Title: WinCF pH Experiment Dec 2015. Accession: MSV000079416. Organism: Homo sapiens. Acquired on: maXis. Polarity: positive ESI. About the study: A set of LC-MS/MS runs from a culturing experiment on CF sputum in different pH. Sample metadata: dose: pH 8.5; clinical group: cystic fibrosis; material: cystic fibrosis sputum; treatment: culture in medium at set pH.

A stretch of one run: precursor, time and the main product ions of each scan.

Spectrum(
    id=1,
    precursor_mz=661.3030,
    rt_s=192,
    moz=np.array([112.0502,112.0685,126.0542,132.0980,136.0606,173.0421,189.0930,199.0646,204.0863,229.1005,232.0860,245.1125,259.1202,273.1777,286.0981,299.1486,307.1298,310.7005,334.2088,370.7125,371.1414,372.1415,373.1952,378.6855,383.1959,389.2006,390.2068,396.2420,398.7151,399.1895,400.1851,417.1984,419.2404,461.0167,480.2323,661.3008]),
    h=np.array([184,117,182,117,107,115,137,111,151,111,127,999,137,151,129,113,109,105,125,129,159,127,119,129,129,309,125,121,117,180,107,220,109,129,111,422])
)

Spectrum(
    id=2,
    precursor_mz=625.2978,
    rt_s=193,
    moz=np.array([97.0354,112.0484,126.0527,132.0684,137.0621,146.0563,149.0553,171.0735,172.0786,187.0676,187.1048,188.0748,201.0948,216.0858,217.0796,244.1239,249.0851,262.1499,286.1358,318.1097,327.1345,357.1748,358.1767,359.1909,385.7237,420.9314,443.2225,456.2090,488.1981,524.2601,528.2777,555.2651,608.7967,611.1533,622.0297,623.0265]),
    h=np.array([89,90,90,89,103,91,102,109,83,90,118,87,83,140,109,89,106,83,94,94,103,84,94,97,84,83,108,196,91,115,93,105,96,89,999,373])
)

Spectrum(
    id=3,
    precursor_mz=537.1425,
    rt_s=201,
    moz=np.array([88.8675,110.0762,113.0724,130.0385,136.0732,153.1063,169.0927,173.1336,205.0172,209.0078,213.0448,223.0273,224.0304,225.0317,241.0379,242.0397,245.0418,249.1258,259.0483,260.0480,262.1594,272.9839,280.1233,294.1347,302.1024,329.2751,343.1768,355.1039,355.1671,371.0783,372.0792,381.0760,389.0865,390.0874,393.1102,492.1458]),
    h=np.array([55,80,54,56,80,61,99,58,738,55,65,999,85,75,626,80,57,60,283,79,57,51,56,56,53,57,52,54,57,670,106,55,127,67,52,53])
)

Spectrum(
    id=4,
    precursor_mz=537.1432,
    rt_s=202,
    moz=np.array([46.0146,129.1063,145.0969,167.1211,171.0605,180.9947,187.8459,188.0803,195.0714,197.0309,205.0161,205.1106,205.9972,206.0175,206.0783,212.0335,223.0261,224.0298,225.0225,241.0365,241.0781,242.0437,243.0409,259.0459,264.9706,275.0670,320.0664,355.1017,370.7203,370.9730,371.0792,372.0811,373.1059,389.0894,390.0884,391.1240]),
    h=np.array([27,27,36,31,30,28,47,31,29,34,588,28,34,50,28,34,999,101,29,644,34,70,27,112,29,30,29,109,31,28,670,70,43,125,43,34])
)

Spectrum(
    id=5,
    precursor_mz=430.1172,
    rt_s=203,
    moz=np.array([99.0192,108.0502,116.0747,120.0815,136.0726,152.9957,156.0673,159.0841,161.0316,163.9752,167.0800,184.9230,187.0718,202.1420,203.0928,205.0148,215.0342,223.0259,224.0308,226.1285,237.0884,238.9961,241.0380,242.0392,259.0468,262.1242,264.0521,266.0884,283.0968,284.0983,285.0946,318.1488,349.1353,352.0870,373.1103,395.4077]),
    h=np.array([71,121,66,76,61,57,71,76,87,64,64,60,69,68,66,526,60,999,71,58,63,61,461,95,184,75,65,70,63,122,57,75,72,58,70,135])
)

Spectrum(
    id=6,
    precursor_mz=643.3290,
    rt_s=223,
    moz=np.array([118.0835,132.1011,143.1178,152.0563,171.1089,173.0536,173.0977,193.1049,209.0871,217.0848,229.1185,229.1525,230.1575,243.1275,245.0755,255.1282,286.1422,287.1391,302.0963,331.1607,334.1446,340.1701,341.1787,342.1258,381.1448,387.1876,388.1874,397.1690,399.1476,399.6920,415.1830,416.1865,484.2325,512.2391,513.2432,643.3287]),
    h=np.array([30,156,42,32,59,42,32,29,45,33,44,999,191,33,85,32,185,47,58,29,29,36,35,42,39,95,31,40,60,32,270,37,31,52,30,88])
)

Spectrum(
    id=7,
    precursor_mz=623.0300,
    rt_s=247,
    moz=np.array([120.0683,127.0859,133.0915,171.1177,186.1170,189.1215,209.1228,216.0936,224.1330,228.1838,233.1593,252.9432,261.0213,264.1104,270.0164,286.1330,304.0613,320.1237,321.1308,323.2215,323.6791,372.1301,375.2428,399.0367,405.2177,406.2196,414.1640,416.9886,432.0567,475.9845,477.9874,479.2745,516.0133,516.9756,540.0051,623.0292]),
    h=np.array([130,98,142,114,100,123,119,98,112,105,124,102,100,103,110,114,112,265,112,112,124,100,105,102,373,161,130,131,119,103,121,107,109,102,419,999])
)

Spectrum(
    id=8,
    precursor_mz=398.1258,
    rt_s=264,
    moz=np.array([105.0723,110.0721,114.0937,129.0521,137.0978,145.0275,156.0748,169.1265,170.0446,174.0504,179.0078,183.9997,189.0209,190.0249,193.0195,204.9925,207.0322,208.0353,225.0418,226.0485,227.0143,231.0395,241.0134,248.0594,251.1508,261.1082,266.0687,268.0998,269.1026,281.0736,295.1874,305.0919,305.1231,314.0631,318.6632,319.1768]),
    h=np.array([62,48,59,45,61,67,44,45,91,61,46,47,820,147,68,49,999,201,449,74,46,50,49,99,50,47,54,65,127,52,49,47,46,44,53,46])
)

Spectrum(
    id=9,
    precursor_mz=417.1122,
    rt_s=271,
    moz=np.array([94.0645,119.0843,135.0826,141.0926,149.0209,156.0089,167.0903,170.0571,175.1220,178.0648,182.0284,189.0329,190.0838,200.0363,202.0487,207.0296,212.0682,215.1392,227.0483,228.0329,229.0338,236.0855,239.1067,246.0434,247.0444,248.0571,264.0531,265.0571,269.0634,271.1183,286.0646,287.7212,328.1579,329.1057,381.1926,415.0708]),
    h=np.array([67,205,71,54,60,167,58,154,71,56,60,67,65,67,57,61,64,54,76,820,236,58,76,999,163,93,371,95,64,53,70,58,54,53,73,58])
)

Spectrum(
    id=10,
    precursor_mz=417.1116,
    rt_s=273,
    moz=np.array([109.0920,116.0554,119.0866,130.0664,142.0220,146.0274,148.0353,149.0269,153.0989,155.9778,156.0104,162.1298,184.0454,188.9754,191.0833,192.0319,204.0627,205.1176,212.0595,221.2585,226.0447,228.0326,229.0325,230.0252,230.0708,233.0015,239.0298,246.0425,246.0842,247.0458,264.0544,265.0527,265.0999,313.2004,383.1239,386.2939]),
    h=np.array([41,55,71,43,45,46,45,41,60,70,62,42,47,45,55,44,62,53,43,50,59,720,92,59,50,76,53,999,70,208,616,84,48,50,47,49])
)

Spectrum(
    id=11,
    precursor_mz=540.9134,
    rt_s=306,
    moz=np.array([110.0742,135.0041,143.1163,144.0691,150.9690,152.9996,188.9865,200.9546,201.1540,210.0661,221.1432,229.0705,267.1787,274.0229,309.1888,349.1798,352.9463,354.9452,370.1885,375.1042,379.0330,380.0279,381.0279,395.9771,406.7578,409.6898,410.4345,422.9569,425.6513,442.9871,444.9276,447.1397,468.5038,524.3011,538.9130,540.9097]),
    h=np.array([156,111,123,184,106,204,167,317,125,119,129,125,148,163,115,115,870,999,115,111,444,131,313,111,127,117,131,111,146,125,173,131,127,117,186,338])
)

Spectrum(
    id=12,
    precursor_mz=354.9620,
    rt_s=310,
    moz=np.array([96.0763,105.0335,106.0355,107.0465,107.0873,111.0816,119.0814,120.0210,121.0283,121.9137,125.1237,129.0678,147.1080,151.0886,161.1315,162.0234,165.0690,167.0825,168.9951,169.9947,170.9939,175.1088,184.0319,193.0718,195.0761,196.0804,197.1312,211.0648,219.2052,237.9982,261.0052,281.2367,308.2491,312.2477,313.2004,331.1788]),
    h=np.array([84,763,177,99,86,111,125,192,93,145,110,91,77,121,83,83,189,77,999,231,101,83,86,104,325,217,101,77,88,101,103,131,83,88,81,96])
)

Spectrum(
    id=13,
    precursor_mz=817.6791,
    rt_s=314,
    moz=np.array([104.1091,136.0658,168.0604,168.9920,184.0707,185.0735,186.0763,186.1143,196.0971,199.1010,200.1318,247.1249,259.1362,298.8564,299.0970,328.1686,340.1931,355.9618,372.9818,425.2615,448.9871,457.2810,478.9046,488.2990,537.5197,538.4003,550.0123,558.9200,588.1581,589.1130,657.1251,699.8068,704.8167,733.8242,742.3626,796.4301]),
    h=np.array([105,117,99,124,999,204,202,142,97,87,148,157,82,97,76,122,76,84,72,70,87,97,91,91,134,87,82,120,111,91,146,74,68,107,105,132])
)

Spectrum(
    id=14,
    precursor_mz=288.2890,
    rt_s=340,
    moz=np.array([97.9930,100.0770,102.0934,105.0712,106.0873,107.0888,111.0817,113.0598,118.0031,121.0987,122.0719,127.0098,131.0743,131.9748,132.0616,133.9621,134.0979,136.9279,137.0955,145.1003,147.0406,166.9978,176.0677,176.9736,177.1270,187.0702,205.1177,212.8129,226.2511,234.1469,244.2584,259.0852,269.2697,270.2789,271.2840,288.2888]),
    h=np.array([54,94,87,46,999,114,56,49,58,51,57,56,53,56,50,47,49,74,48,46,51,55,52,56,52,57,58,55,46,54,64,50,58,148,53,514])
)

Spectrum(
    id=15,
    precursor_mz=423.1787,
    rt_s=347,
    moz=np.array([119.0837,135.1150,142.9385,144.9486,146.9900,149.0141,160.9475,167.0569,178.0596,192.9671,193.1237,209.1920,214.9439,227.1958,228.0788,233.1928,236.1772,243.1785,253.1869,275.8689,276.1925,284.2788,296.1958,314.0773,323.1502,324.1945,331.2189,332.2218,339.2187,343.2176,347.2251,376.1754,378.1714,381.3403,389.3006,406.3771]),
    h=np.array([97,135,999,119,95,146,144,172,119,110,95,108,141,146,106,102,135,106,104,91,122,97,95,104,99,106,124,146,139,104,144,119,110,95,95,146])
)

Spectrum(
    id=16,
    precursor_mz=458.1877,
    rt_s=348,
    moz=np.array([108.0915,112.1254,124.0831,125.0015,132.1278,136.9180,147.0791,147.1128,153.0571,210.0928,212.1001,214.1402,237.1129,243.0929,249.0255,268.1544,272.1110,273.0652,291.2251,297.1715,301.1271,318.0317,319.1932,320.1945,321.1993,321.2232,335.1899,337.2035,338.2086,338.7281,339.2062,355.2133,356.2253,371.2027,393.9897,439.0597]),
    h=np.array([65,56,41,45,43,67,42,45,47,48,42,50,47,40,49,40,41,40,43,45,45,40,475,94,91,56,57,999,162,43,43,171,52,45,50,44])
)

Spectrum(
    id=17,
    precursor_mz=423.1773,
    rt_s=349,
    moz=np.array([109.0982,119.0902,127.0747,142.9375,143.9379,144.9341,184.9798,192.1477,200.1543,208.1323,223.1728,224.1777,231.1330,249.1698,262.0855,279.1272,285.1407,292.3049,293.1654,297.2058,316.1697,323.1929,324.2408,328.0607,331.2170,337.2151,339.1966,349.3172,351.3017,357.2195,360.3108,378.1828,385.1734,394.2818,406.3728,423.1711]),
    h=np.array([98,93,117,999,98,197,98,93,91,121,112,121,117,91,100,89,129,119,110,151,172,161,91,148,108,127,163,95,89,102,110,112,115,100,104,115])
)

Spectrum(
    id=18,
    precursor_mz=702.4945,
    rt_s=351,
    moz=np.array([121.0987,130.0680,135.0803,157.1569,171.1047,183.0975,184.0749,218.0912,229.1458,244.2597,262.2594,268.2605,282.0442,285.2449,286.2732,288.2863,288.3555,289.2894,290.2964,298.8910,303.2285,309.2063,312.2268,327.2979,341.3051,352.0684,356.2283,362.9647,379.1964,401.3434,413.1251,425.3396,453.1710,479.2964,479.3443,569.2742]),
    h=np.array([49,59,50,54,56,63,214,92,56,89,51,101,63,49,49,999,64,179,59,53,151,70,65,53,50,65,63,52,69,57,54,56,56,63,51,92])
)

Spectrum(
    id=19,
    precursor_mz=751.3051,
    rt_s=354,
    moz=np.array([119.0889,120.0750,187.1111,229.1248,241.0782,284.1348,304.2903,311.2547,328.1329,329.1924,333.1900,337.1013,337.2299,338.1176,352.2028,365.3129,392.2912,397.2322,415.1439,437.1937,438.1939,439.1866,451.4804,453.1747,456.8182,471.1712,480.8951,483.8859,501.3663,543.1762,550.1200,570.2899,631.8434,648.1674,673.1210,710.4014]),
    h=np.array([86,92,112,79,73,84,100,94,89,84,86,155,107,86,99,81,115,81,89,999,322,124,73,73,95,121,81,73,102,74,91,82,95,95,107,74])
)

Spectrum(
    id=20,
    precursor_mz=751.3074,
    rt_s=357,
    moz=np.array([129.0973,141.0974,184.0726,207.2129,213.1525,219.1701,223.0572,265.2685,308.7592,315.0963,335.2198,337.1039,337.1424,337.2334,337.3139,338.1090,338.1944,365.1333,366.1303,390.2112,396.2820,400.2173,437.1926,437.2957,438.1921,439.1911,439.3600,440.1938,449.2488,480.7644,507.0442,510.3935,535.2367,635.1909,678.2004,745.8284]),
    h=np.array([63,48,53,56,48,55,64,51,59,53,48,113,48,50,83,55,52,105,54,73,54,47,999,76,222,87,56,52,52,62,52,48,47,74,60,52])
)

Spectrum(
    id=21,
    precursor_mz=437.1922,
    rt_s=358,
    moz=np.array([105.0667,109.1015,138.0187,140.1521,141.1469,149.1281,155.0037,157.0572,158.0678,173.1311,198.9048,204.8872,207.0583,213.8989,228.2319,233.0046,233.0562,235.1823,258.2347,259.0867,266.1594,273.0957,276.0900,283.1202,298.2830,300.2087,301.1290,303.1216,304.1212,337.1074,360.2278,370.2344,412.3093,412.7494,430.3107,437.1925]),
    h=np.array([65,56,56,69,67,63,69,56,63,57,65,60,76,68,54,70,57,76,70,66,70,68,66,58,65,70,58,69,194,63,54,70,69,58,57,999])
)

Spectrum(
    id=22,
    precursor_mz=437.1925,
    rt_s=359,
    moz=np.array([120.0871,125.0705,136.0872,164.9210,169.0412,172.0760,173.1285,184.0779,184.1238,210.1275,223.1611,225.0865,229.0862,247.0189,251.1981,258.1135,259.0948,263.1552,264.2625,264.8800,266.2795,267.2861,269.1711,303.1169,304.1116,314.2041,332.1385,337.0966,348.2037,351.1590,373.1339,375.0274,377.7541,382.1831,397.0579,437.1917]),
    h=np.array([74,80,54,46,46,50,62,49,61,53,47,49,68,51,60,48,99,80,64,48,60,66,69,143,49,49,51,67,63,68,53,70,63,55,56,999])
)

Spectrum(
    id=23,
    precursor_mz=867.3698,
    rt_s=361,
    moz=np.array([129.0521,282.9564,327.1721,365.1381,390.7021,437.1902,448.4737,452.3424,452.6976,453.1660,453.2838,454.1696,454.2908,455.1694,456.1673,504.2056,571.0781,596.2227]),
    h=np.array([25,23,21,22,21,47,22,21,23,999,20,326,31,213,80,25,31,27])
)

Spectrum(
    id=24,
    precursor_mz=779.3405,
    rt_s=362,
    moz=np.array([112.1107,119.0815,184.0671,198.0535,300.1054,302.1856,305.0398,320.1767,326.2379,330.2356,347.0250,348.2407,362.2077,362.2455,363.2602,365.1350,365.2748,366.1340,366.2025,366.2709,367.1579,367.3713,400.9970,434.2455,437.1919,438.1954,438.2647,438.3146,439.1963,439.2682,456.1640,477.1360,492.1638,547.0283,552.1313,589.0990]),
    h=np.array([46,37,36,33,50,40,38,36,38,31,33,33,33,31,36,135,33,39,36,56,45,40,34,38,999,289,38,35,88,33,43,38,33,32,35,41])
)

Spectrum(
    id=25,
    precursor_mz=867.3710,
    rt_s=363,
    moz=np.array([216.0674,217.0796,249.1824,259.2035,300.2362,313.2885,314.2709,316.2758,339.2808,348.1664,356.2095,366.1263,396.2303,407.3392,415.2126,437.1888,438.2437,452.2365,453.1661,454.1693,454.2750,455.1700,455.4042,456.2997,457.1579,458.4978,464.2451,584.0532,599.1578,603.4475,675.2007,701.6435,707.3155,732.0109,740.2629,828.3279]),
    h=np.array([34,33,31,45,31,56,36,31,28,33,28,44,46,31,31,147,44,30,999,393,28,150,27,32,27,29,33,37,29,31,29,28,33,42,29,37])
)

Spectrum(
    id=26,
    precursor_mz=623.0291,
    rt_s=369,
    moz=np.array([184.0723,185.0418,203.1011,229.2057,246.0292,273.9437,285.0432,307.1886,307.2220,308.1477,323.2070,323.2427,337.1064,338.1001,339.2513,364.2266,366.1450,366.3010,375.2348,381.2583,398.7704,437.1921,441.3033,446.0054,475.0837,492.8338,499.1292,539.3230,539.9973,567.2975,576.3913,586.1011,587.8975,605.4264,621.4572,623.0297]),
    h=np.array([272,299,358,369,288,331,315,478,266,277,244,266,923,310,331,331,348,320,369,369,326,244,342,244,266,380,320,293,385,244,277,293,369,261,250,999])
)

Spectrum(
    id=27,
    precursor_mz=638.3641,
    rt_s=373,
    moz=np.array([119.0859,120.0793,126.0594,137.1304,143.0759,155.0928,166.1307,179.0317,235.1061,261.0439,271.9406,284.2620,321.1093,322.2002,323.2216,324.2447,335.2180,337.0400,337.1029,338.1113,338.2997,339.1308,340.2446,355.2010,365.1406,366.1370,372.1839,380.7115,437.1955,438.2480,475.2185,485.0102,552.1172,581.2426,603.3744,633.8185]),
    h=np.array([114,177,101,112,124,101,120,120,135,110,101,103,122,177,114,150,145,122,999,322,116,143,137,110,122,114,114,137,179,110,105,103,105,112,160,110])
)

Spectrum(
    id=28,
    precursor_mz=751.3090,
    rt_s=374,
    moz=np.array([110.0680,143.0878,173.1337,184.0713,194.0704,233.1291,239.2052,239.2267,249.0853,271.1348,278.8816,284.8892,311.3178,313.2675,334.2649,336.1976,336.7956,337.1032,338.1091,339.1044,340.2923,347.1621,355.2086,366.3242,432.2966,435.1749,435.6510,436.8738,437.1928,437.2634,437.3247,438.1968,439.1966,440.8539,450.2562,566.1577]),
    h=np.array([23,26,22,55,21,21,23,22,21,23,26,21,25,22,21,22,32,334,83,47,24,30,25,21,21,32,26,24,999,24,22,424,102,21,22,21])
)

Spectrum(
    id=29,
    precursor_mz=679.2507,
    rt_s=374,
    moz=np.array([119.0881,127.0591,142.9404,162.0740,177.0927,178.1179,184.0684,189.1204,214.1228,245.2277,313.2640,324.3305,337.1037,337.1640,338.1041,339.1041,340.0247,362.1809,365.1367,365.2597,366.1399,367.1488,367.2113,367.2443,369.2407,377.2123,395.1864,399.2636,413.1454,437.1898,470.8907,480.7599,484.5814,495.4593,580.9445,581.6873]),
    h=np.array([40,40,49,49,43,37,53,46,47,46,39,42,519,40,152,75,39,43,999,39,297,57,38,87,53,54,46,43,45,65,40,38,48,43,40,43])
)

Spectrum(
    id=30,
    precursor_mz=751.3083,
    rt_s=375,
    moz=np.array([142.9428,149.0189,170.9695,184.0717,187.1442,285.1106,297.2402,313.2041,336.2303,337.1033,337.2298,338.1078,338.3035,339.1039,339.2955,340.1081,341.3602,350.1091,378.3299,417.2323,419.1877,423.1041,431.1483,433.2228,436.1614,437.0544,437.1924,438.1944,438.2585,438.2888,439.2016,440.1984,452.0337,595.1135,634.5945,655.5467]),
    h=np.array([31,56,44,79,33,43,31,45,36,831,31,195,40,53,31,51,40,32,44,33,44,40,33,38,40,45,999,320,32,40,43,35,35,33,40,39])
)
